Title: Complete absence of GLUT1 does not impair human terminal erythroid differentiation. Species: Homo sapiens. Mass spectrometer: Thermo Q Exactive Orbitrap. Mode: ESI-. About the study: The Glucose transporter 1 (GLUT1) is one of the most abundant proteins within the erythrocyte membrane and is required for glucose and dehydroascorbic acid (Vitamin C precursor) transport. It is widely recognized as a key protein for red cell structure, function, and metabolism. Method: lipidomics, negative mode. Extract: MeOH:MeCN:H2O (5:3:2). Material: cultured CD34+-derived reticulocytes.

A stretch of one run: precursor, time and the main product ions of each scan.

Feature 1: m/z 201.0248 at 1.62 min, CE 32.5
201.025 15
159.014 3
157.034 8
99.924 2
59.012 100

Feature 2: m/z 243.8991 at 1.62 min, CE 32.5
243.900 11
224.767 3
197.906 37
150.975 3
128.138 4
115.920 4
97.086 3
61.987 100

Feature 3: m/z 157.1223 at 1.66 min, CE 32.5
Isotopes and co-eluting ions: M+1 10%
157.122 100
139.075 3
113.925 10
113.096 6
98.938 4
92.100 2
90.925 2
65.917 2
59.012 24
57.033 3

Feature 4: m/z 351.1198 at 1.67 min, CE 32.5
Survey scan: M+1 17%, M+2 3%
351.120 100
226.995 11
183.004 59
67.914 5

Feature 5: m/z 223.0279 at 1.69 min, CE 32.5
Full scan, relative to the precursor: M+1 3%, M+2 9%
223.028 100
92.103 4
92.098 5
74.989 5
61.987 4
59.012 3

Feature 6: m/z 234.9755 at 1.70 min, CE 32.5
207.952 8
175.962 2
148.938 4
59.012 100

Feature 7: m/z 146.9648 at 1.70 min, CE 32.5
61.987 100

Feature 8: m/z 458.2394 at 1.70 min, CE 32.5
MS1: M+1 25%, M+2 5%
61.987 100

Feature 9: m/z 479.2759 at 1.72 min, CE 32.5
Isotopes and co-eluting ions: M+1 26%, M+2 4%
292.307 11
195.819 12
92.099 14
83.024 100
82.055 9
62.088 9
61.090 9

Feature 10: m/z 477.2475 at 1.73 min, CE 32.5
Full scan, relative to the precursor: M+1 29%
425.015 31
395.243 47
284.723 32
269.075 31
250.723 27
92.104 31
92.099 40
59.012 100

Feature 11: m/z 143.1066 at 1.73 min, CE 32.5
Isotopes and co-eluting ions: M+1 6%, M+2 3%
143.107 100
125.060 2
115.919 4
99.080 6
97.064 3
85.003 16
83.049 3
71.049 5
59.012 6

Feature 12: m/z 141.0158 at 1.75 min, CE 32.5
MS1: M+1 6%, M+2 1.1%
59.012 100

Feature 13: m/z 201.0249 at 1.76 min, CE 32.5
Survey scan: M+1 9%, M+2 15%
201.025 13
159.014 4
157.035 7
99.925 3
59.012 100

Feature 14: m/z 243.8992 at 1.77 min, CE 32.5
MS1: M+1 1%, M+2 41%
243.899 11
197.906 27
115.919 3
92.099 2
61.987 100

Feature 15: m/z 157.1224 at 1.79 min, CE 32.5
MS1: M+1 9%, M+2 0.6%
157.122 100
114.933 2
113.925 14
113.096 5
98.938 3
97.065 2
76.897 2
59.012 20
57.033 2
55.976 2

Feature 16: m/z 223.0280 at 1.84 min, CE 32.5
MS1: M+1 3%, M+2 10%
223.028 100
129.885 3
74.989 5
61.987 8
59.012 6

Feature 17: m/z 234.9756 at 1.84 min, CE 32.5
207.951 7
148.938 3
131.972 3
59.012 100

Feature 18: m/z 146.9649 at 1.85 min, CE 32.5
61.987 100

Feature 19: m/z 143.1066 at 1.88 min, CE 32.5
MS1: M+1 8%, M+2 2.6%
143.107 100
125.059 3
115.919 5
99.080 8
97.064 4
85.003 21
83.049 3
76.038 2
71.049 3
70.099 2
59.012 6

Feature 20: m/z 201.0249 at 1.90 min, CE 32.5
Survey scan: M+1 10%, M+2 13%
201.025 15
159.014 3
157.034 7
99.925 4
59.012 100

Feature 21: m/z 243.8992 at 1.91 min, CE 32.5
243.899 13
197.906 25
151.912 3
115.919 5
61.987 100

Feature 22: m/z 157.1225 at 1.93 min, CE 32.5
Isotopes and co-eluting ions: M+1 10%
157.122 100
139.075 4
114.932 3
113.925 21
113.096 2
98.938 5
97.065 2
93.947 2
92.100 3
83.049 2
59.012 19

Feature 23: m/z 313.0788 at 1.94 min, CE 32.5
216.815 2
93.000 7
92.102 3
91.021 100
74.989 15

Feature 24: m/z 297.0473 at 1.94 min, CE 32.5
297.047 100
281.016 21
264.985 36
149.008 48
133.837 15
95.016 13
76.879 15
67.045 13

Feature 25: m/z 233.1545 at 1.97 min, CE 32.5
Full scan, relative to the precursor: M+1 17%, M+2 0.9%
233.154 100
92.100 2

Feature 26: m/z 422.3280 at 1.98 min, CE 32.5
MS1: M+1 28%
353.355 8
348.151 8
160.813 11
134.066 8
92.100 9
59.012 100

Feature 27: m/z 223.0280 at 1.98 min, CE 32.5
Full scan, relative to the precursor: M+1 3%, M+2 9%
223.028 100
129.155 4
125.929 4
115.994 4
101.854 4
92.100 5
74.989 6
61.987 5

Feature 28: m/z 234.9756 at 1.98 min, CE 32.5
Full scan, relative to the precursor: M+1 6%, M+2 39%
207.952 6
175.961 2
148.938 3
59.012 100

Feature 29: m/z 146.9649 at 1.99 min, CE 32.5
61.987 100

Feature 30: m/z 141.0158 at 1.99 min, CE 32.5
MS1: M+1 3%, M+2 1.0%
59.012 100

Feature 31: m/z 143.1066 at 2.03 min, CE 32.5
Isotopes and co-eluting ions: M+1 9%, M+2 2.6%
143.107 100
125.060 4
115.920 11
99.080 8
85.003 23
71.049 3
59.012 7

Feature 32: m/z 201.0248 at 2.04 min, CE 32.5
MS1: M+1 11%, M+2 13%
201.025 14
159.013 2
157.035 7
99.924 5
59.012 100

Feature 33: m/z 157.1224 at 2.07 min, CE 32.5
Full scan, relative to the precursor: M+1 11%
157.122 100
120.028 2
114.932 3
113.925 24
113.096 6
98.938 8
97.065 3
59.012 17
57.033 4

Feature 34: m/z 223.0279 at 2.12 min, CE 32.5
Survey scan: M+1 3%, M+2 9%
223.028 100
148.028 4
145.942 4
93.000 4
74.989 4
61.987 5

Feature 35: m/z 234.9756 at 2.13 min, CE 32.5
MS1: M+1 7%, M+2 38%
207.951 6
148.939 2
59.012 100

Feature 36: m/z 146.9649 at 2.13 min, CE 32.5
61.987 100

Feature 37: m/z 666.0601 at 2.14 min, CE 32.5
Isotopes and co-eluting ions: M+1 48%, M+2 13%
666.061 100
652.051 6
461.996 3
359.001 4
221.060 3
198.151 3
141.026 3
74.009 4

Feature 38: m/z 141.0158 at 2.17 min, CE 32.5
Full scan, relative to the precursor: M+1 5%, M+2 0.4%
59.012 100

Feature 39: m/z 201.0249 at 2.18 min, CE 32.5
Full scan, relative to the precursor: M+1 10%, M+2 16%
201.024 16
159.014 4
157.035 7
99.924 5
92.102 2
59.012 100

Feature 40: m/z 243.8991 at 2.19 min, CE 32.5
243.899 15
197.906 33
168.859 2
115.919 8
111.941 2
100.932 4
61.987 100

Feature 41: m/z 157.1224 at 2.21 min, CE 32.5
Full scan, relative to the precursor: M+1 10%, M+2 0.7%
157.122 100
138.184 2
114.932 3
113.925 19
113.096 5
107.998 2
98.938 7
92.103 4
92.098 3
59.012 16
51.065 2

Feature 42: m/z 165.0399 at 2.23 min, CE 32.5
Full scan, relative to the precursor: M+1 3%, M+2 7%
165.040 20
149.008 100
93.000 3
91.020 4
74.989 7

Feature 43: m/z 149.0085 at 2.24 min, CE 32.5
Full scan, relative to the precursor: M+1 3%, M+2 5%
149.008 100
131.061 6
107.940 5
78.034 5
65.013 7
61.991 5
59.926 6

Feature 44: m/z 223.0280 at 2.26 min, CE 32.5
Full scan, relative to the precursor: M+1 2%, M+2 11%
223.028 100
153.995 4
92.100 10
68.036 4
61.987 10
59.012 6

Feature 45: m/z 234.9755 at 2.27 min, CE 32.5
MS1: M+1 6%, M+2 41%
234.975 2
207.952 7
175.962 2
148.938 4
131.971 4
59.012 100

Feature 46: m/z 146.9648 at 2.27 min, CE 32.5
61.987 100

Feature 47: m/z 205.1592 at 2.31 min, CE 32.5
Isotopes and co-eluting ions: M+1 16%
205.159 100
205.119 1

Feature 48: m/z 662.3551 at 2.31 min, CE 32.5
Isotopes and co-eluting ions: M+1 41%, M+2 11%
568.842 2
495.424 3
261.857 2
231.888 2
75.062 2
61.987 100

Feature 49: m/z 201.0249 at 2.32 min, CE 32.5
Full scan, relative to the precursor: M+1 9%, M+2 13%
201.025 15
159.014 3
157.035 10
99.924 7
92.104 2
92.099 3
59.012 100

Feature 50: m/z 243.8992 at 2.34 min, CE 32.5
243.899 14
197.905 27
151.913 2
115.920 4
61.987 100

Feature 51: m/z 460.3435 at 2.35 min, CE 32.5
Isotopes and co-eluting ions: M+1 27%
460.344 100
378.242 25
141.982 20
78.958 30
59.012 22

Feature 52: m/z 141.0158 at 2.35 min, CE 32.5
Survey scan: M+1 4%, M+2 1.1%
59.012 100

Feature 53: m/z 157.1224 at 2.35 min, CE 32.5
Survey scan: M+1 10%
157.122 100
139.076 3
114.933 5
113.925 27
113.096 3
98.938 10
92.100 2
80.054 2
59.012 17
53.924 2

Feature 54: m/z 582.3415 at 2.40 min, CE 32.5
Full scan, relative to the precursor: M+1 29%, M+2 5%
255.232 37
231.381 9
168.573 7
158.242 7
115.039 100
98.493 7
74.461 6
71.144 6
59.012 14

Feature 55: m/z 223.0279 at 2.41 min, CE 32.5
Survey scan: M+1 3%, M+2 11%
223.028 100
209.158 4
74.989 6
61.987 4
59.012 6

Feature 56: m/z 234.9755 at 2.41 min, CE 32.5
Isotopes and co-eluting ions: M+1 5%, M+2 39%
234.976 3
207.952 6
148.938 3
131.972 2
59.012 100

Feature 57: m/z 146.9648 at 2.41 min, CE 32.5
61.987 100

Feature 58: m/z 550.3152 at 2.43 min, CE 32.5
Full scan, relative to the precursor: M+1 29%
311.763 11
256.239 13
255.233 39
221.933 12
203.066 12
154.964 12
115.039 100
92.103 13
92.098 18
70.088 11
59.012 25

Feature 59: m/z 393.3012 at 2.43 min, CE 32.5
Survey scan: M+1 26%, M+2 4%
353.779 10
246.246 9
125.079 9
125.023 100

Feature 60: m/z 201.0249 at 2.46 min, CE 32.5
201.025 14
159.014 3
157.035 7
125.096 2
99.924 6
92.102 3
59.012 100

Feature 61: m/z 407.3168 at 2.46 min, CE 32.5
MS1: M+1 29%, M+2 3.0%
401.384 5
389.257 7
304.924 6
271.339 6
154.095 6
139.039 100
109.073 5
98.967 5
95.049 10

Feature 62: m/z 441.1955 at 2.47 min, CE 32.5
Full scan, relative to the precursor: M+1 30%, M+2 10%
441.195 100
423.188 9
385.401 5
363.711 5
300.285 4
92.099 14

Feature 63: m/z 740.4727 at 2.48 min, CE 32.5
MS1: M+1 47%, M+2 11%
255.232 45
171.102 100
149.058 7
92.101 14
75.973 8

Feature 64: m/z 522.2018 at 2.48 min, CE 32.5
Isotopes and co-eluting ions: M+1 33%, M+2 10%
323.728 6
92.101 16
78.958 6
61.987 100

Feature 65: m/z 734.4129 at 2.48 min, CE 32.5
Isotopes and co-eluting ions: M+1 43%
628.752 8
283.320 10
249.941 7
61.987 100

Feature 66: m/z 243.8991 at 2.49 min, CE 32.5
243.899 15
197.906 37
158.974 3
151.912 3
115.919 7
100.932 2
92.100 3
61.987 100

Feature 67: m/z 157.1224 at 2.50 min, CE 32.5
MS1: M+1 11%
157.122 100
139.075 2
113.925 33
113.096 4
98.938 11
92.100 3
79.992 2
59.012 16
57.033 3
55.029 2

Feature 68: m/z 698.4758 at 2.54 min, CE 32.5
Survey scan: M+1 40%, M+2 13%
102.083 6
92.099 18
61.987 100
57.021 5

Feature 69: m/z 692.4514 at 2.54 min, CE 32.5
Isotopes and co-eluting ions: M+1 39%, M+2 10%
283.265 73
209.926 15
201.113 64
157.188 13
125.096 100
92.102 38
92.097 14

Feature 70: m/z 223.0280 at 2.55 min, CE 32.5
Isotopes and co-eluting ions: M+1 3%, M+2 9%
223.028 100
66.977 4
66.883 3
61.987 5

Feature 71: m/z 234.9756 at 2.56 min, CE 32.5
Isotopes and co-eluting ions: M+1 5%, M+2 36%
207.952 8
150.063 2
148.938 5
59.012 100

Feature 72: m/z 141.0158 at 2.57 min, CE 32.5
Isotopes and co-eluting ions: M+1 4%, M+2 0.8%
59.012 100

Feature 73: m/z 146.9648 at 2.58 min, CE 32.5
92.099 2
61.987 100

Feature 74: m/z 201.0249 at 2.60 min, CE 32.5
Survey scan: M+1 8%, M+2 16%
201.025 16
159.013 3
157.035 9
99.925 4
92.102 5
59.012 100
